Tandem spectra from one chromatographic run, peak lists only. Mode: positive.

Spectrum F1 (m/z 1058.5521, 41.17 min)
strong (>30%): 104.1075 184.0736
medium (5-30%): 86.0971 502.3303 520.3406
weak (<5%): 125.0001 185.0770 337.2737

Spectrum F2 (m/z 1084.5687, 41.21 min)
strong (>30%): 104.1075 184.0736
medium (5-30%): 86.0971 502.3303 520.3406
weak (<5%): 125.0002 185.0770 258.1106

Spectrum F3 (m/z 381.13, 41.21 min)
strong (>30%): 105.0340 134.0603 147.0443 249.0662 325.0707
medium (5-30%): 149.0236 177.0185 326.0742 364.1080 381.1336

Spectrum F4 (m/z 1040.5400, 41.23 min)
strong (>30%): 104.1076 184.0737
medium (5-30%): 86.0972 502.3302 520.3408
weak (<5%): 105.1109 125.0002 185.0770 503.3336 521.3442

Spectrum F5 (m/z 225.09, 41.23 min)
strong (>30%): 197.0964
medium (5-30%): 105.0340 165.0702 198.0997 225.0912
weak (<5%): 149.0236 150.0269

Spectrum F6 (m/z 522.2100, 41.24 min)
strong (>30%): 104.1075 184.0736
medium (5-30%): 86.0971 105.1109 185.0770
weak (<5%): 60.0817 87.1005 125.0002 186.0780 503.3340

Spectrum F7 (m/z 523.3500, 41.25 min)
strong (>30%): 104.1075 184.0736 185.0770 186.0779
medium (5-30%): 86.0971 105.1109
weak (<5%): 60.0816 87.1005 184.1123 504.3364

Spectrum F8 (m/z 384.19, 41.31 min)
strong (>30%): 105.0340 106.0374 134.0603 249.0662 250.0697 278.0928 308.1760 366.1245
medium (5-30%): 135.0636 366.1810

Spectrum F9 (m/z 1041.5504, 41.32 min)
strong (>30%): 104.1075 184.0736
medium (5-30%): 86.0971 105.1108 185.0769 502.3298 503.3333 520.3406 521.3439
weak (<5%): 125.0002

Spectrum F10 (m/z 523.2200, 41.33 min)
strong (>30%): 104.1075 184.0736 185.0770 186.0779
medium (5-30%): 86.0971 105.1109
weak (<5%): 60.0817 87.1005 106.1111 504.3366

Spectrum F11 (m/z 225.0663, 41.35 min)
strong (>30%): 197.0965 225.0662
medium (5-30%): 105.0341 165.0702 198.0997
weak (<5%): 150.0270

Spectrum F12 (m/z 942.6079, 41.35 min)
strong (>30%): 104.1076 184.0736
medium (5-30%): 86.0972 502.3301 520.3406
weak (<5%): 185.0772 225.0662 258.1108 337.2732

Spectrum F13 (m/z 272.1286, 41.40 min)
strong (>30%): 144.0446 212.1073
medium (5-30%): 156.0446 204.0659 213.1108
weak (<5%): 69.0707 111.0446 167.1069 174.0552 237.1852

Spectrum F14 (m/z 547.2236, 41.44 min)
strong (>30%): 208.0760 419.1399 436.1429 437.1501 505.2131
medium (5-30%): 69.0707 170.0603 182.0967 391.1444 449.1506

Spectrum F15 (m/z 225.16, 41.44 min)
strong (>30%): 197.0965
medium (5-30%): 105.0341 106.0292 146.0238 165.0701 198.0552 198.0996 225.1638

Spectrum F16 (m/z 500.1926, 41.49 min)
strong (>30%): 175.1120
medium (5-30%): 173.0964 176.1152 184.1124 263.0706 291.0656 295.0971 323.0916 365.1023 427.1028

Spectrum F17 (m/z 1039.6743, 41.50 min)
strong (>30%): 104.1075 184.0736
medium (5-30%): 86.0971 502.3299 520.3404
weak (<5%): 225.0659

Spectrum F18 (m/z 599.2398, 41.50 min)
strong (>30%): 146.0604 175.1121 184.1124 225.0661 242.0450 244.0610 288.1970 294.1129 312.1235 409.1561

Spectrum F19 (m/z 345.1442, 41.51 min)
strong (>30%): 198.1280
medium (5-30%): 69.0707 106.0292 130.0654 188.0707 199.1314 201.0788 254.1177 269.1414 289.0824

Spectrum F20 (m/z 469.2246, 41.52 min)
strong (>30%): 130.0654 198.1280
medium (5-30%): 69.0707 131.0688 172.0759 199.1315 242.0925 359.1501 401.1615
weak (<5%): 240.1384

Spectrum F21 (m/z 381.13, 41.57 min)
strong (>30%): 105.0340 134.0602 249.0660
medium (5-30%): 147.0442 325.0705 338.1285 364.1077
weak (<5%): 95.0497 106.0656 326.0737

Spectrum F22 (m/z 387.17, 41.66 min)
strong (>30%): 132.0294 198.1280 199.1314
medium (5-30%): 100.0035 160.0759 185.0712 186.1280 256.1335 257.1369 323.2734

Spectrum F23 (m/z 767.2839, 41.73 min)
strong (>30%): 225.0662 382.1189
medium (5-30%): 105.0341 198.1280 226.0699 249.0663
weak (<5%): 134.0604 383.1223

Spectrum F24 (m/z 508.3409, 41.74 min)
strong (>30%): 104.1076 184.0737
medium (5-30%): 86.0972 449.1509
weak (<5%): 175.1121 184.1123 212.1073 325.2740 371.1031 490.3300

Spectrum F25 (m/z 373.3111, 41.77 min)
strong (>30%): 95.0862 107.0861 109.1017 133.1015 203.1798 255.2111 337.2887 355.2995 373.3103
medium (5-30%): 201.1641

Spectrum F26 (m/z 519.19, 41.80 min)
strong (>30%): 104.1076 184.0737 210.0917
medium (5-30%): 83.0499 86.0971 168.0811 182.0968
weak (<5%): 208.0761 211.0951 502.3304

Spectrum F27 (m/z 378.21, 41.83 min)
strong (>30%): 225.0661 226.0695
medium (5-30%): 227.0723
weak (<5%): 120.0448 121.0481

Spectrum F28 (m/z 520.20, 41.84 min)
strong (>30%): 104.1075 184.0736
medium (5-30%): 83.0499 86.0971 168.0811 182.0967 184.1123 210.0916 212.1072
weak (<5%): 211.0950

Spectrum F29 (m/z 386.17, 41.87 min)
strong (>30%): 198.1280
medium (5-30%): 132.0294 185.0713 186.1281 199.1314 256.1335
weak (<5%): 58.0297 100.0035 130.0655 142.0654

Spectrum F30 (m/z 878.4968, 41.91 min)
strong (>30%): 210.0765 225.0662
medium (5-30%): 69.0707 184.0739 242.1028 377.3206
weak (<5%): 83.0862 157.1015 159.1172 251.1802

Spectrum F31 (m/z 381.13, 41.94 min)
strong (>30%): 105.0341 134.0603 249.0662
medium (5-30%): 147.0443 325.0707 364.1082
weak (<5%): 95.0498 233.0714 326.0742 338.1288

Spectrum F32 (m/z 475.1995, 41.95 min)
strong (>30%): 120.0448 175.1120 239.0817
medium (5-30%): 146.0238 176.1152 240.0854
weak (<5%): 72.0816 88.0764 97.0653 237.1236

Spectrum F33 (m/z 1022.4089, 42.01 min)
strong (>30%): 175.1121
medium (5-30%): 176.1155 184.1125 212.1074
weak (<5%): 157.1014 170.0970 213.1109 270.0407

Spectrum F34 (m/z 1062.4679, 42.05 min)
strong (>30%): 184.1123 212.1072
medium (5-30%): 170.0966 213.1106 242.0452 270.0399 282.0400 451.1660
weak (<5%): 185.1154 186.1279

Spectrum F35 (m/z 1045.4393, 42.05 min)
strong (>30%): 184.1124 212.1073
medium (5-30%): 170.0967 185.1153 213.1106 242.0451 270.0399 387.0975 437.1506 455.1616

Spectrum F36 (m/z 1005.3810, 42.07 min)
strong (>30%): 184.1124 212.1073
medium (5-30%): 170.0602 170.0967 175.1120 213.1108 242.0452 270.0400 282.0398
weak (<5%): 185.1152

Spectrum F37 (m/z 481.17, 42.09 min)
strong (>30%): 173.0963 371.1025
medium (5-30%): 69.0707 175.1119 327.1125 337.0704 349.0707 355.1075 383.1028 439.1658

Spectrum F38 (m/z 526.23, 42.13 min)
strong (>30%): 184.1123 185.1156 186.1191 212.1072 213.1106 214.1139
medium (5-30%): 170.0966 171.0999 242.0450 243.0486

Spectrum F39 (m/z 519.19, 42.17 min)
strong (>30%): 83.0498 168.0810 182.0967 210.0916
medium (5-30%): 104.1074 184.0736 208.0758 211.0949 224.1076 299.0620

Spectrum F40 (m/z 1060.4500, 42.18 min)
strong (>30%): 184.1125 212.1074
medium (5-30%): 83.0499 170.0968 210.0919 213.1108 242.0455 270.0403 453.1455
weak (<5%): 185.1157

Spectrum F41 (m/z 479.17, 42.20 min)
strong (>30%): 231.0654 361.1070 417.1702 461.1603
medium (5-30%): 187.0755 391.1178 393.1242 405.0974 419.1392 437.1505

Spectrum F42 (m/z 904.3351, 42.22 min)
strong (>30%): 105.0341 184.1125 212.1075 249.0664 382.1190
medium (5-30%): 134.0604 175.1122 242.0456 270.0398 383.1227

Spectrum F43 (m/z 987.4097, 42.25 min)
strong (>30%): 184.1124 212.1073
medium (5-30%): 170.0967 210.0764 213.1104 225.0662 242.0453 270.0400 282.0405
weak (<5%): 185.1159

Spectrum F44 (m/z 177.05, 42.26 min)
strong (>30%): 59.0500 149.0236
medium (5-30%): 121.1016
weak (<5%): 95.0862 107.0860 150.0269 159.0807

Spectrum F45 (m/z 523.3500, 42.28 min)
strong (>30%): 184.1124 212.1073
medium (5-30%): 69.0707 170.0603 170.0966 185.1154 213.1107 214.0501 242.0451 270.0399

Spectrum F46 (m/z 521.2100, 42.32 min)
strong (>30%): 83.0499
medium (5-30%): 184.1124 212.1073 371.1029
weak (<5%): 55.0552 84.0532 170.0967 184.0738

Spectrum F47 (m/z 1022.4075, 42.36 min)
strong (>30%): 175.1120 212.1072 523.2234
medium (5-30%): 176.1153 184.1124 483.1661 521.2079 524.2269
weak (<5%): 170.0966 213.1106

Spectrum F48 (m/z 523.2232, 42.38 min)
strong (>30%): 184.1124 212.1073
medium (5-30%): 170.0603 170.0966 185.1154 213.1106 214.0502 242.0450 270.0400 282.0401

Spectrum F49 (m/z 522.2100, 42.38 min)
strong (>30%): 184.1123 212.1072
medium (5-30%): 69.0707 83.0499 170.0603 170.0966 214.0501 242.0451 270.0400 282.0400

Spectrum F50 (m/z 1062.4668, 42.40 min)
strong (>30%): 184.1123 212.1071
medium (5-30%): 170.0966 213.1105 242.0449 270.0398 282.0399
weak (<5%): 186.1279 226.0500 294.1125

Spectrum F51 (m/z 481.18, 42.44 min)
strong (>30%): 371.1028
medium (5-30%): 69.0707 327.1126 343.1081 355.1077 370.0949 372.1065 383.1030 421.1554 439.1663

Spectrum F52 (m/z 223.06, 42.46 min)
strong (>30%): 149.0236
medium (5-30%): 177.0549
weak (<5%): 59.0501 145.0650 150.0269 223.0635

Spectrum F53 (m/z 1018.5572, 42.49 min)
strong (>30%): 104.1075 184.0737
medium (5-30%): 86.0971 212.1073 478.3306 496.3407
weak (<5%): 125.0002 184.1125 185.0768 313.2735

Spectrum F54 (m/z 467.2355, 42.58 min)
strong (>30%): 210.0764 225.0662 392.1216
medium (5-30%): 184.1125 198.1282 211.0798 264.1023 350.0743 393.1241 448.1850

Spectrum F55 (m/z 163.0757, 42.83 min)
strong (>30%): 89.0604 105.0341 163.0756
medium (5-30%): 55.0552 57.0708 83.0863 107.0708 145.0650
weak (<5%): 101.0968 106.0374

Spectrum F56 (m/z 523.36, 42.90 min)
strong (>30%): 184.0737
medium (5-30%): 86.0972 184.1123 185.0771 212.1074
weak (<5%): 69.0707 120.0813 170.0967 208.0760 242.0452

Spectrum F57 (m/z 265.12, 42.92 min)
strong (>30%): 145.0650 223.1120 247.1331 249.0662 265.1225
medium (5-30%): 131.0494 147.0442 161.1327 173.0600 229.1226

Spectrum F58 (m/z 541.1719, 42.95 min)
strong (>30%): 175.1119
medium (5-30%): 184.1123 212.1072
weak (<5%): 144.0445 157.1013 170.0968 176.1152 452.1693

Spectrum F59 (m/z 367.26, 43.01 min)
strong (>30%): 336.1703
medium (5-30%): 120.0812 249.0662 280.1084 321.2577 337.1785 339.2681 349.2525 367.2635
weak (<5%): 351.1130

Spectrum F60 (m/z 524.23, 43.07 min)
strong (>30%): 184.0737
medium (5-30%): 69.0707 175.1120 184.1124 185.0771 200.1073 212.1073 341.0923 387.0975 437.1493

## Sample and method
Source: Aspergillus terreus
MS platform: Q Exactive
Study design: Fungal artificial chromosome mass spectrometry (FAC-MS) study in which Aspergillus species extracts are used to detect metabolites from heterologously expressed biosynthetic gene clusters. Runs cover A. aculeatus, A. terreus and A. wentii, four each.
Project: FAC-MS A terreus
Keywords: FAC-MS
